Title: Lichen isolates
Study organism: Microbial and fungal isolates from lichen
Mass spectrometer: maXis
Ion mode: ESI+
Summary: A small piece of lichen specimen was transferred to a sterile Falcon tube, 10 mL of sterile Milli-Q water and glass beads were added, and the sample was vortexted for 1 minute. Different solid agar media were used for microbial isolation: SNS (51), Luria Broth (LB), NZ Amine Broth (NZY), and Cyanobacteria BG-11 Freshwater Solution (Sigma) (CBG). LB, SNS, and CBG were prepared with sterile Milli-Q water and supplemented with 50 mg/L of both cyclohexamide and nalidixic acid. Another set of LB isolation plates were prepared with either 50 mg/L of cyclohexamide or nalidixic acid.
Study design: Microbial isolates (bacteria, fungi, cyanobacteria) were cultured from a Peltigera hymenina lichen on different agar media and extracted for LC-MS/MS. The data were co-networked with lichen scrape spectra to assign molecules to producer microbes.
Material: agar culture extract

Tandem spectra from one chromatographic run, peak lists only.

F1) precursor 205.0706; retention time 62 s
76.0567 [4.0]
97.8663 [5.1]
106.0501 [5.1]
108.8953 [4.3]
118.0828 [5.2]
120.0875 [4.2]
144.0660 [5.6]
146.9732 [3.7]
158.0421 [4.9]
166.0732 [5.6]
168.0618 [5.6]
203.0626 [4.3]
203.1559 [6.6]
205.0681 [100.0]

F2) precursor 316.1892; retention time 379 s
113.0847 [6.3]
137.9851 [6.0]
141.1026 [5.5]
148.0664 [5.9]
174.0620 [5.9]
177.0577 [5.5]
183.1124 [5.5]
187.0684 [5.6]
200.0929 [12.3]
218.1020 [5.4]
219.1320 [5.2]
234.8698 [5.5]
287.1150 [6.5]
296.0702 [5.7]
299.1598 [17.3]
305.0446 [6.8]
310.1515 [5.5]
316.1861 [100.0]

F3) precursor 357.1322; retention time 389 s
179.0702 [24.2]
180.0776 [6.3]
183.0658 [7.1]
196.0963 [26.5]
197.0955 [8.2]
206.0795 [7.7]
216.1339 [5.9]
224.0885 [9.4]
225.0741 [15.4]
242.1018 [23.5]
243.1066 [11.7]
294.1221 [7.3]
311.1216 [37.4]
312.1223 [7.9]
321.1129 [7.8]
329.3062 [5.7]
339.1208 [6.6]
357.1294 [100.0]

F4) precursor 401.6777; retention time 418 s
129.1013 [10.3]
158.0696 [11.8]
184.0560 [11.4]
185.0956 [11.4]
213.0841 [10.5]
295.0536 [11.0]
297.0878 [10.7]
322.1508 [17.1]
338.1339 [17.6]
353.1471 [20.5]
356.1959 [13.4]
365.6752 [12.2]
378.6722 [38.2]
379.1698 [19.6]
384.1667 [18.0]
397.8636 [11.2]
399.6720 [10.7]
401.6749 [100.0]

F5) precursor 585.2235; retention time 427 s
125.1185 [5.0]
138.9335 [4.8]
159.0938 [7.6]
190.0479 [6.2]
208.0577 [12.8]
248.1311 [4.6]
253.0813 [24.2]
254.0637 [15.8]
353.1376 [6.4]
381.1303 [10.4]
385.4256 [4.8]
394.1367 [5.3]
398.1220 [5.9]
399.1398 [100.0]
400.1413 [27.1]
422.1360 [11.3]
423.1431 [6.1]
585.2169 [46.6]

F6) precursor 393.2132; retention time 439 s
167.0416 [100.0]
196.0896 [74.0]
199.1842 [68.5]
217.0889 [85.1]
240.1328 [85.1]
241.0868 [83.3]
253.0490 [87.0]
277.0924 [81.5]
283.8963 [88.9]
305.9906 [88.9]
315.6857 [85.1]
327.0348 [96.2]
343.0375 [77.8]
350.1181 [98.1]
352.1395 [72.2]
367.3366 [81.5]
371.6559 [72.2]
377.2022 [74.0]

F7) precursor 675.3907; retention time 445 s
45.0435 [6.6]
130.0613 [6.6]
136.9279 [6.6]
167.0648 [8.8]
334.2765 [6.3]
349.1281 [7.3]
349.1891 [100.0]
350.1923 [24.5]
419.4067 [8.5]
469.1153 [6.3]
495.9481 [8.8]
529.1022 [6.4]
552.9749 [6.7]
557.7027 [7.3]
558.1917 [6.6]
628.0629 [7.1]
672.7028 [7.8]
675.3882 [8.3]

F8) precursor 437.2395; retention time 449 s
162.0378 [12.5]
170.8131 [9.4]
181.0951 [9.4]
183.0583 [9.6]
195.1013 [10.4]
260.0750 [10.4]
291.1757 [9.8]
291.9710 [11.2]
306.1471 [10.6]
345.1639 [12.7]
357.2107 [9.4]
364.1201 [9.4]
377.4605 [10.4]
383.1116 [10.8]
402.9453 [10.2]
413.6872 [13.5]
432.2284 [11.4]
437.2360 [100.0]

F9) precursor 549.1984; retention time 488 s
81.0464 [5.9]
187.9784 [5.9]
189.0234 [6.3]
264.2417 [7.0]
269.0942 [13.0]
269.8620 [6.3]
271.1071 [6.8]
300.0832 [7.0]
302.8408 [6.5]
303.0826 [100.0]
304.0877 [10.5]
305.0974 [10.4]
305.2424 [9.1]
314.9716 [8.4]
315.9650 [6.2]
430.0664 [6.0]
546.1627 [9.3]
546.2952 [7.0]

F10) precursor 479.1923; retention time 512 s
53.0342 [8.0]
169.0798 [6.7]
175.0872 [5.4]
201.7964 [6.0]
249.0501 [5.3]
249.0752 [5.4]
251.0885 [100.0]
252.0924 [28.3]
253.0928 [6.4]
269.0966 [15.2]
318.1052 [5.5]
326.1496 [6.5]
407.6772 [7.3]
428.4956 [6.4]
435.7067 [5.5]
454.1484 [5.9]
471.8346 [6.6]
476.3241 [5.5]

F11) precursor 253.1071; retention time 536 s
97.9174 [4.8]
118.9407 [4.4]
141.0693 [4.3]
142.1517 [4.7]
173.0993 [6.9]
183.9128 [8.0]
184.1072 [4.9]
185.0455 [4.7]
195.9128 [4.9]
208.2109 [4.5]
213.9182 [5.7]
215.0320 [4.2]
235.0946 [17.2]
235.1514 [4.1]
236.9296 [4.1]
251.0297 [6.7]
251.0889 [27.0]
253.1037 [100.0]

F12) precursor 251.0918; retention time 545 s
112.0205 [7.5]
115.0489 [6.0]
121.1062 [5.8]
129.0404 [6.6]
131.0992 [6.8]
139.0556 [10.2]
161.0212 [6.9]
165.0925 [9.3]
166.0298 [6.1]
191.0380 [14.7]
191.0832 [5.6]
197.0134 [6.1]
212.0658 [6.6]
216.9924 [5.6]
229.9846 [6.4]
233.0979 [6.2]
235.0223 [5.9]
251.0908 [100.0]

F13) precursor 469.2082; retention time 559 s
69.8882 [6.9]
108.9619 [6.6]
136.0607 [6.2]
189.9540 [7.3]
231.1420 [6.8]
232.2053 [7.7]
246.0953 [100.0]
247.0990 [11.8]
249.0565 [5.9]
264.1034 [18.0]
266.1187 [6.2]
300.8875 [5.6]
325.1015 [5.5]
332.9935 [5.5]
337.6623 [6.5]
398.0944 [6.8]
409.2709 [6.0]
424.8499 [6.0]

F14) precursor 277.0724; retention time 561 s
116.0628 [6.4]
138.0551 [5.0]
142.0853 [5.3]
145.0648 [21.7]
149.0607 [5.0]
150.0636 [6.5]
165.9065 [6.8]
168.0876 [5.2]
173.0627 [5.3]
175.0743 [8.7]
201.0226 [5.3]
239.0852 [6.4]
244.0504 [5.4]
259.0607 [100.0]
260.0606 [17.6]
261.0669 [16.8]
274.2675 [6.1]
277.0706 [15.2]

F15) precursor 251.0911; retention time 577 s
100.9340 [7.1]
123.0059 [6.0]
139.0063 [6.3]
149.0559 [6.4]
180.9855 [6.6]
185.8670 [6.4]
211.0959 [6.9]
214.1198 [6.6]
219.2026 [6.9]
224.1185 [6.4]
226.9400 [6.8]
227.2789 [6.2]
234.0133 [6.2]
234.0772 [6.4]
235.0346 [6.7]
244.7971 [6.6]
249.2107 [7.5]
251.0903 [100.0]

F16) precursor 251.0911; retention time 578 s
122.0562 [8.6]
124.9181 [11.2]
129.8440 [10.4]
140.0428 [11.4]
185.0997 [11.2]
191.1021 [9.6]
200.8532 [10.4]
202.9913 [9.0]
203.2041 [11.0]
206.1397 [10.4]
208.9410 [9.0]
217.0887 [10.4]
219.0726 [10.0]
235.0951 [9.4]
239.0175 [10.0]
240.9383 [8.8]
247.9928 [10.4]
251.0901 [100.0]

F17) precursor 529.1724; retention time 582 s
153.0555 [6.7]
154.9747 [6.3]
180.9758 [6.8]
193.1538 [6.5]
204.0877 [6.9]
208.0504 [6.0]
240.9325 [6.3]
253.1032 [100.0]
254.1070 [28.9]
255.1081 [10.6]
257.0765 [6.3]
299.0505 [51.8]
300.0599 [7.4]
382.0921 [6.0]
450.2132 [6.0]
469.0899 [6.9]
514.2697 [6.3]
527.2044 [9.7]

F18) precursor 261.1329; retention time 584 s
125.8676 [6.7]
159.9595 [7.2]
171.9936 [7.0]
185.0863 [7.3]
186.9676 [9.7]
206.0056 [7.8]
212.0831 [10.7]
214.0149 [7.8]
227.0539 [6.9]
227.0929 [8.3]
227.1379 [8.9]
229.0466 [8.8]
229.2455 [7.7]
237.9174 [7.2]
239.0731 [7.0]
246.0724 [7.8]
259.0555 [7.0]
261.1308 [100.0]

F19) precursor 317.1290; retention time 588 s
153.0504 [60.7]
165.0744 [82.2]
213.0347 [67.9]
243.0685 [55.9]
247.0222 [50.0]
248.8995 [50.0]
250.8974 [54.8]
258.0472 [48.8]
261.0517 [47.6]
266.9046 [54.8]
267.1388 [55.9]
270.1039 [47.6]
278.0944 [54.8]
281.0495 [47.6]
281.1360 [51.2]
295.1013 [77.4]
315.1306 [50.0]
315.1758 [100.0]

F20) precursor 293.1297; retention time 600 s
108.0682 [5.7]
120.0807 [19.5]
146.9807 [5.7]
156.1212 [8.1]
178.0838 [12.1]
199.0863 [13.9]
228.9711 [6.5]
235.0453 [8.4]
246.0347 [7.1]
248.9057 [6.2]
251.1296 [5.7]
254.9489 [12.4]
267.1465 [11.1]
283.0517 [5.9]
291.0430 [9.1]
291.1629 [5.7]
291.2063 [7.8]
293.1287 [100.0]

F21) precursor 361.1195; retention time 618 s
109.0430 [5.3]
173.8835 [6.8]
188.1016 [5.8]
203.0627 [6.3]
212.1181 [6.1]
228.0810 [7.1]
239.0118 [6.8]
250.0820 [7.8]
254.0731 [8.8]
254.1936 [7.7]
264.0546 [7.3]
275.0792 [20.5]
276.0792 [9.2]
315.1453 [5.8]
317.0923 [7.2]
327.0244 [6.0]
339.1270 [5.6]
361.1159 [100.0]

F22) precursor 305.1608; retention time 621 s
115.8700 [5.4]
134.0438 [6.0]
183.7809 [6.6]
199.7830 [6.1]
213.0988 [5.6]
239.9325 [6.2]
241.9963 [7.0]
243.1805 [6.9]
252.8434 [6.5]
255.9990 [6.0]
265.8978 [5.6]
278.9882 [5.6]
281.0631 [6.4]
281.9103 [7.7]
282.9683 [6.4]
283.2027 [6.4]
303.1529 [5.6]
305.1580 [100.0]

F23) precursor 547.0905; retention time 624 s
201.0823 [2.8]
238.1143 [3.1]
258.0510 [2.9]
274.0111 [2.7]
274.0480 [24.7]
275.0523 [5.8]
311.9594 [2.8]
377.2333 [2.5]
420.0314 [2.4]
445.0508 [3.0]
459.0762 [2.7]
464.0792 [2.4]
498.5098 [2.5]
503.8120 [2.6]
529.0735 [3.3]
535.7116 [2.6]
545.0789 [7.1]
547.0887 [100.0]

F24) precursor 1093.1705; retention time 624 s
149.9201 [6.4]
174.0201 [6.4]
269.2123 [6.3]
348.1923 [6.9]
448.2858 [7.1]
514.4592 [6.4]
545.0808 [5.3]
546.0817 [5.8]
547.0856 [100.0]
548.0842 [30.2]
549.0991 [20.3]
550.0453 [7.7]
899.5002 [7.1]
984.6857 [5.6]
1031.2018 [5.8]
1091.0890 [5.0]

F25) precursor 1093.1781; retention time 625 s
171.0658 [6.8]
193.1633 [7.3]
456.8808 [6.7]
459.8124 [5.8]
461.7948 [6.8]
497.0708 [8.8]
531.2339 [6.4]
532.1517 [5.8]
545.0887 [7.5]
546.0845 [7.8]
547.0875 [100.0]
548.0934 [33.5]
549.0988 [10.2]
582.1387 [6.7]
829.1231 [6.4]
968.3281 [6.8]
1091.1024 [5.8]
1091.1494 [5.9]

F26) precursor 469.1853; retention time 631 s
69.8814 [5.1]
120.0088 [5.6]
137.1327 [5.0]
140.0687 [5.9]
164.8748 [5.2]
225.0844 [5.7]
237.8771 [6.2]
251.8280 [6.2]
256.9355 [5.7]
257.0749 [100.0]
258.0034 [5.7]
258.0786 [16.8]
259.0832 [10.8]
321.1331 [8.2]
366.1583 [5.1]
379.1208 [5.7]
389.8253 [6.1]
425.0709 [5.7]

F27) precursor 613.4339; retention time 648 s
115.0872 [10.1]
171.1096 [7.6]
190.1293 [8.3]
199.1221 [11.2]
213.1013 [7.6]
216.1324 [24.5]
228.2397 [8.0]
257.2184 [11.9]
303.1697 [7.9]
392.9045 [8.9]
398.1094 [7.4]
416.2545 [11.3]
487.1532 [7.4]
499.3513 [9.7]
595.3767 [9.1]
597.7173 [7.6]
611.1096 [9.8]
613.4286 [100.0]

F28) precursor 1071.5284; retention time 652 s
228.0022 [6.1]
389.3185 [6.9]
525.2401 [5.9]
544.2480 [5.8]
544.7397 [6.1]
547.2534 [100.0]
547.4327 [5.9]
547.9031 [6.6]
548.2516 [26.7]
548.3970 [6.4]
549.2632 [15.7]
550.2718 [5.3]
552.7261 [8.4]
691.1522 [6.1]
784.0687 [5.9]
857.4402 [5.3]

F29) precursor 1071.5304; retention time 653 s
357.1048 [7.5]
439.9207 [6.3]
467.0216 [5.6]
513.1448 [5.5]
519.2540 [5.5]
533.0823 [5.5]
544.2568 [5.5]
544.7490 [6.8]
547.2540 [100.0]
548.1743 [6.5]
548.2523 [48.5]
549.2537 [11.8]
550.2689 [5.5]
551.8698 [5.8]
1014.1782 [5.9]
1025.3771 [5.6]
1049.1902 [5.4]
1066.9288 [5.6]

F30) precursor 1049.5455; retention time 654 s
199.1464 [10.5]
235.1436 [10.5]
263.1391 [26.8]
264.1383 [6.5]
299.1389 [10.3]
300.1417 [6.1]
327.1337 [14.9]
328.1417 [13.1]
362.2055 [15.7]
426.1949 [10.0]
427.2038 [6.4]
497.2815 [6.1]
498.2772 [5.7]
525.2692 [100.0]
526.2747 [38.5]
527.2748 [15.2]
